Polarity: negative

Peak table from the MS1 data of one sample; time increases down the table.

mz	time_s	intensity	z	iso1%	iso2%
379.053	183	1.3e5	1	18	-
185.057	183	9.2e4	-	-	-
478.102	183	9.1e4	-	-	-
186.114	183	6.4e4	-	-	-
303.766	183	5.9e4	-	-	-
220.179	183	5.8e4	-	-	-
174.013	183	4.4e4	-	-	-
187.025	185	4.4e5	-	-	-
203.835	185	1.3e5	-	-	-
256.047	185	9.9e4	-	-	-
564.127	185	6.9e4	-	-	-
162.049	185	5.2e4	-	-	-
148.925	185	5.1e4	-	-	-
75.009	188	3.7e5	-	-	-
223.799	188	3.2e5	-	-	-
203.068	188	7.3e4	-	-	-
362.091	188	5.8e4	-	-	-
183.078	188	5.0e4	-	-	-
214.036	188	4.8e4	-	-	-
294.766	188	4.7e4	-	-	-
287.798	188	4.4e4	-	-	-
244.047	189	3.1e5	1	14	-
307.085	189	2.4e5	1	14	-
641.159	189	9.3e4	1	25	-
253.020	189	8.2e4	-	-	-
119.035	189	1.3e5	-	-	-
365.037	189	1.3e5	1	10	-
218.031	189	1.2e5	-	-	-
146.926	189	1.0e5	-	-	-
235.046	189	6.8e4	-	-	-
254.079	189	6.0e4	-	-	-
131.935	189	5.2e4	-	-	-
207.831	189	5.0e4	-	-	-
283.058	189	4.8e4	-	-	-
82.030	189	4.3e4	-	-	-
174.041	191	4.3e5	1	10	-
306.089	191	7.1e4	-	-	-
257.031	191	5.8e4	-	-	-
227.794	191	5.0e4	-	-	-
378.074	192	4.6e5	-	-	-
238.073	192	2.1e5	-	-	-
390.086	192	1.4e5	1	18	-
434.076	192	1.3e5	-	-	-
640.163	192	5.4e4	-	-	-
142.015	192	4.6e4	-	-	-
887.569	192	4.2e4	-	-	-
118.023	194	1.2e5	-	-	-
162.013	194	1.2e5	-	-	-
146.046	194	5.6e4	-	-	-
188.021	195	1.6e5	-	-	-
182.046	195	8.0e4	-	-	-
154.015	195	7.3e4	-	-	-
167.047	195	5.0e4	-	-	-
145.020	195	4.8e4	-	-	-
205.025	195	4.8e4	-	-	-
103.999	195	4.2e4	-	-	-
127.004	197	4.6e5	-	-	-
152.036	197	6.6e4	-	-	-
169.015	197	6.4e4	-	-	-
202.036	197	5.8e4	-	-	-
137.036	197	5.3e4	-	-	-
243.063	197	5.0e4	-	-	-
168.067	198	9.3e4	-	-	-
405.086	200	2.0e5	-	-	-
269.031	200	1.2e5	-	-	-
426.062	200	6.2e4	-	-	-
443.069	200	5.8e4	-	-	-
404.089	200	5.6e4	-	-	-
202.012	200	3.7e5	-	-	-
434.063	200	6.2e4	-	-	-
122.025	200	5.3e4	-	-	-
425.058	201	5.2e5	-	-	-
223.799	201	5.0e5	-	-	-
406.069	201	3.8e5	-	-	-
435.060	201	3.6e5	1	16	-
221.801	201	3.5e5	-	-	-
349.059	201	2.7e5	1	13	-
189.005	201	2.5e5	-	-	-
225.796	201	2.4e5	-	-	-
451.057	201	2.2e5	-	-	-
132.868	201	1.7e5	-	-	-
334.084	201	1.4e5	-	-	-
111.056	201	1.2e5	-	-	-
258.062	201	9.9e4	-	-	-
348.063	201	8.6e4	-	-	-
394.053	201	8.5e4	-	-	-
375.039	201	7.4e4	-	-	-
116.007	201	6.7e4	-	-	-
159.030	201	6.6e4	-	-	-
227.794	201	5.8e4	-	-	-
220.179	201	5.6e4	-	-	-
450.060	201	5.3e4	-	-	-
229.036	201	5.1e4	-	-	-
914.195	201	5.1e4	-	-	-
112.999	201	4.6e4	-	-	-
183.013	201	4.5e4	-	-	-
321.064	203	1.9e5	-	-	-
436.092	203	8.8e4	-	-	-
316.068	203	5.7e4	-	-	-
135.057	203	1.4e5	-	-	-
134.865	203	9.0e4	-	-	-
396.051	203	6.3e4	1	40	-
250.145	203	4.5e4	-	-	-
930.209	203	4.4e4	-	-	-
103.999	203	4.2e4	-	-	-
144.968	203	4.2e4	-	-	-
87.045	204	1.7e5	-	-	-
121.041	204	1.1e5	-	-	-
129.024	204	4.3e4	-	-	-
212.057	206	1.5e5	-	-	-
406.081	206	7.5e4	-	-	-
359.044	207	4.9e4	-	-	-
275.041	209	1.3e5	1	7	-
203.003	209	9.2e4	-	-	-
145.021	209	5.3e4	-	-	-
266.999	210	5.3e4	-	-	-
169.062	210	4.4e4	-	-	-
385.064	212	1.8e5	-	-	-
125.900	213	9.8e4	-	-	-
185.082	213	5.0e4	-	-	-
133.014	215	3.9e5	-	-	-
172.958	215	6.1e4	-	-	-
267.530	215	5.5e4	-	-	-
334.083	215	4.7e4	-	-	-
268.047	216	3.3e5	1	12	-
185.010	216	6.6e4	-	-	-
153.031	216	4.9e4	-	-	-
974.217	216	4.4e4	-	-	-
267.029	218	2.0e5	-	-	-
469.116	218	1.5e5	-	-	-
192.067	218	5.5e4	-	-	-
145.051	218	5.4e4	-	-	-
129.015	218	5.2e4	-	-	-
155.072	218	4.9e4	-	-	-
164.029	219	4.6e4	-	-	-
123.057	221	1.9e5	-	-	-
293.069	221	5.1e4	-	-	-
220.047	222	8.6e4	-	-	-
112.041	222	4.3e4	-	-	-
868.191	224	4.4e4	-	-	-
977.173	224	4.2e4	-	-	-
459.057	225	1.4e5	1	22	-
125.900	225	7.7e4	-	-	-
210.983	225	4.9e4	-	-	-
122.025	225	4.4e4	-	-	-
507.118	227	9.3e4	-	-	-
245.031	227	2.7e5	1	13	-
236.005	227	1.5e5	-	-	-
153.067	227	1.5e5	-	-	-
145.010	227	7.0e4	-	-	-
185.082	227	5.1e4	-	-	-
96.009	227	5.0e4	-	-	-
82.030	227	4.4e4	-	-	-
469.130	228	7.5e4	-	-	-
347.027	228	3.7e5	1	13	-
943.191	228	1.4e5	-	-	-
260.035	228	1.1e5	-	-	-
351.058	228	9.6e4	-	-	-
975.216	228	8.7e4	-	-	-
491.084	228	8.2e4	-	-	-
555.066	228	5.6e4	-	-	-
304.497	228	5.3e4	-	-	-
337.042	228	5.0e4	-	-	-
103.999	228	4.8e4	-	-	-
955.247	228	4.2e4	-	-	-
294.994	230	1.0e5	-	-	-
260.531	230	7.2e4	-	-	-
255.063	230	4.9e4	-	-	-
960.204	230	1.4e5	-	-	-
115.040	230	1.3e5	-	-	-
469.067	230	1.1e5	-	-	-
795.150	230	6.5e4	-	-	-
857.178	230	5.1e4	-	-	-
977.173	230	4.9e4	-	-	-
577.124	230	4.8e4	-	-	-
372.972	230	4.5e4	-	-	-
520.073	231	6.7e4	-	-	-
155.083	231	2.2e5	-	-	-
469.373	231	4.3e4	-	-	-
961.201	233	3.4e5	-	-	-
467.121	233	2.6e5	-	-	-
573.077	233	1.1e5	-	-	-
997.271	233	8.2e4	-	-	-
942.194	233	7.5e4	-	-	-
199.025	233	6.2e4	-	-	-
160.025	233	5.5e4	-	-	-
856.177	234	1.4e5	-	-	-
956.246	234	1.1e5	1	39	-
901.177	234	8.4e4	-	-	-
206.031	234	7.5e4	-	-	-
836.166	234	6.8e4	-	-	-
944.194	234	6.2e4	-	-	-
887.570	234	5.0e4	-	-	-
126.020	234	4.6e4	-	-	-
137.036	234	4.2e4	-	-	-
469.074	236	9.5e4	-	-	-
177.031	236	5.6e4	-	-	-
225.052	237	6.4e4	-	-	-
855.173	237	5.2e5	-	-	-
748.149	237	3.8e5	-	-	-
854.176	237	2.3e5	-	-	-
195.042	237	1.3e5	-	-	-
75.026	237	1.3e5	-	-	-
837.163	237	1.2e5	-	-	-
134.061	237	1.2e5	-	-	-
809.165	237	7.1e4	-	-	-
289.102	237	7.1e4	-	-	-
955.248	237	5.9e4	-	-	-
224.044	237	5.8e4	-	-	-
890.246	237	4.5e4	-	-	-
83.025	237	4.5e4	-	-	-
808.167	237	4.3e4	-	-	-
261.026	239	8.6e4	-	-	-
163.015	239	7.7e4	-	-	-
131.024	239	6.9e4	-	-	-
308.063	239	5.0e4	-	-	-
215.057	239	4.5e4	-	-	-
872.607	239	4.4e4	-	-	-
998.273	239	4.2e4	-	-	-
468.836	240	4.6e4	-	-	-
335.043	240	2.5e5	-	-	-
141.067	240	2.3e5	-	-	-
208.986	240	1.4e5	-	-	-
74.992	240	1.3e5	-	-	-
112.012	240	7.8e4	-	-	-
572.080	240	7.7e4	-	-	-
334.047	240	6.6e4	-	-	-
495.097	240	6.2e4	1	44	-
223.799	240	5.7e4	-	-	-
203.870	240	5.1e4	-	-	-
261.062	240	4.9e4	-	-	-
309.047	240	4.8e4	-	-	-
536.096	241	6.6e4	-	-	-
76.012	242	4.6e5	-	-	-
219.015	242	2.7e5	-	-	-
177.041	242	2.3e5	-	-	-
962.205	242	1.2e5	-	-	-
891.243	242	9.2e4	-	-	-
102.976	242	5.4e4	-	-	-
353.050	242	4.7e4	-	-	-
201.089	242	4.3e4	-	-	-
215.068	243	2.6e5	-	-	-
77.013	243	1.6e5	-	-	-
404.053	243	6.2e4	-	-	-
365.080	245	2.9e5	-	-	-
505.101	245	2.3e5	1	25	-
713.125	245	1.6e5	-	-	-
75.007	245	1.1e5	-	-	-
157.015	245	9.5e4	-	-	-
103.007	245	6.9e4	-	-	-
205.160	246	6.0e4	-	-	-
100.986	246	4.9e4	-	-	-
146.926	246	4.8e4	-	-	-
607.095	247	9.3e4	-	-	-
105.008	248	1.1e5	-	-	-
74.992	248	9.6e4	-	-	-
504.105	248	6.2e4	-	-	-
842.563	248	5.8e4	-	-	-
235.171	248	4.3e4	-	-	-
366.083	249	4.5e4	-	-	-
553.086	249	3.8e5	-	-	-
142.999	249	2.8e5	-	-	-
125.900	249	1.2e5	-	-	-
409.028	249	1.0e5	-	-	-
374.042	249	1.0e5	-	-	-
468.092	249	8.8e4	-	-	-
117.015	249	8.8e4	-	-	-
214.833	249	8.5e4	-	-	-
314.041	249	7.8e4	-	-	-
203.037	249	7.4e4	-	-	-
477.102	249	6.4e4	-	-	-
764.530	249	6.3e4	-	-	-
137.025	249	6.0e4	-	-	-
406.054	249	4.8e4	-	-	-
469.371	249	4.7e4	-	-	-
224.057	249	4.5e4	-	-	-
238.109	249	4.3e4	-	-	-
253.020	251	8.7e4	-	-	-
103.000	251	8.3e4	-	-	-
263.058	251	5.8e4	-	-	-
185.155	251	4.3e4	-	-	-
117.015	252	1.3e5	-	-	-
789.554	254	1.1e5	-	-	-
554.091	254	8.5e4	-	-	-
655.138	254	6.6e4	-	-	-
185.082	254	5.5e4	-	-	-
980.614	254	4.6e4	-	-	-
467.086	255	3.0e5	-	-	-
313.038	255	4.7e5	-	-	-
117.024	255	1.1e5	-	-	-
335.063	255	9.0e4	-	-	-
227.020	255	8.5e4	-	-	-
413.047	255	7.2e4	-	-	-
186.041	255	6.4e4	-	-	-
221.042	255	6.1e4	-	-	-
871.596	255	6.1e4	-	-	-
220.179	255	5.3e4	-	-	-
388.970	255	4.9e4	-	-	-
96.009	255	4.6e4	-	-	-
168.031	255	4.2e4	-	-	-
376.043	256	5.7e4	-	-	-
509.079	257	5.3e5	-	-	-
335.080	257	3.1e5	-	-	-
378.058	257	1.0e5	-	-	-
552.089	257	9.9e4	-	-	-
115.071	257	9.4e4	-	-	-
699.129	257	9.1e4	-	-	-
466.089	257	8.7e4	-	-	-
329.013	257	7.2e4	-	-	-
361.040	257	7.1e4	-	-	-
439.079	257	6.8e4	-	-	-
406.069	258	3.4e5	-	-	-
334.084	258	7.4e4	-	-	-
375.039	258	3.6e5	-	-	-
243.051	258	2.0e5	-	-	-
376.058	258	1.9e5	-	-	-
885.558	258	1.8e5	1	62	-
117.015	258	1.4e5	-	-	-
390.022	258	1.4e5	-	-	-
312.042	258	1.3e5	-	-	-
433.025	258	1.3e5	-	-	-
125.900	258	1.2e5	-	-	-
303.054	258	8.4e4	-	-	-
334.019	258	7.6e4	-	-	-
681.098	258	6.8e4	-	-	-
143.035	258	6.3e4	-	-	-
722.517	258	6.1e4	-	-	-
613.111	258	5.9e4	-	-	-
822.585	258	5.8e4	-	-	-
434.063	258	5.6e4	-	-	-
254.031	258	5.4e4	-	-	-
152.036	258	5.2e4	-	-	-
335.027	258	4.7e4	-	-	-
113.024	260	7.7e4	-	-	-
137.025	260	5.5e4	-	-	-
380.020	261	3.8e5	1	26	-
436.079	261	3.5e5	-	-	-
477.053	261	3.0e5	1	21	-
388.021	261	2.5e5	-	-	-
419.029	261	2.2e5	-	-	-
378.074	261	1.5e5	-	-	-
517.065	261	1.5e5	-	-	-
117.023	261	1.3e5	-	-	-
116.986	261	1.0e5	-	-	-
243.081	261	9.1e4	-	-	-
156.031	261	6.3e4	-	-	-
153.991	261	6.1e4	-	-	-
516.068	261	4.7e4	-	-	-
265.148	261	4.6e4	-	-	-
74.001	263	1.3e5	-	-	-
89.002	263	1.1e5	-	-	-
842.563	263	7.9e4	-	-	-
393.085	263	7.5e4	-	-	-
145.010	263	6.2e4	-	-	-
566.091	263	5.0e4	-	-	-
150.049	264	3.1e5	-	-	-
408.069	264	2.2e5	-	-	-
219.107	264	9.8e4	-	-	-
751.554	264	8.2e4	-	-	-
169.099	264	7.7e4	-	-	-
202.012	264	7.7e4	-	-	-
418.032	264	6.1e4	-	-	-
88.041	264	5.7e4	-	-	-
521.096	264	5.5e4	-	-	-
420.033	264	5.0e4	-	-	-
465.068	264	4.4e4	-	-	-
379.070	265	5.3e5	1	22	-
453.059	265	4.9e5	-	-	-
443.101	265	4.5e4	-	-	-
435.060	265	2.2e5	-	-	-
162.013	265	1.7e5	-	-	-
210.987	265	1.4e5	-	-	-
423.048	265	1.3e5	-	-	-
346.040	265	1.2e5	-	-	-
110.976	265	1.0e5	-	-	-
868.577	265	7.6e4	-	-	-
154.015	265	7.4e4	-	-	-
111.020	265	7.2e4	-	-	-
308.088	265	7.0e4	-	-	-
112.012	265	6.3e4	-	-	-
764.530	265	6.1e4	-	-	-
418.068	265	5.9e4	-	-	-
275.058	265	5.5e4	-	-	-
303.498	267	4.8e4	-	-	-
152.981	267	9.9e4	-	-	-
599.093	267	8.7e4	1	37	-
169.015	267	8.3e4	-	-	-
564.091	267	7.2e4	-	-	-
748.535	267	4.5e4	-	-	-
267.029	267	4.4e4	-	-	-
381.086	267	4.3e4	-	-	-
392.065	267	4.2e4	-	-	-
434.028	267	4.2e4	-	-	-
454.062	268	7.0e4	-	-	-
307.085	268	5.0e5	-	-	-
223.035	268	2.6e5	-	-	-
392.053	268	2.3e5	-	-	-
565.088	268	1.8e5	-	-	-
117.015	268	1.4e5	-	-	-
306.088	268	1.2e5	-	-	-
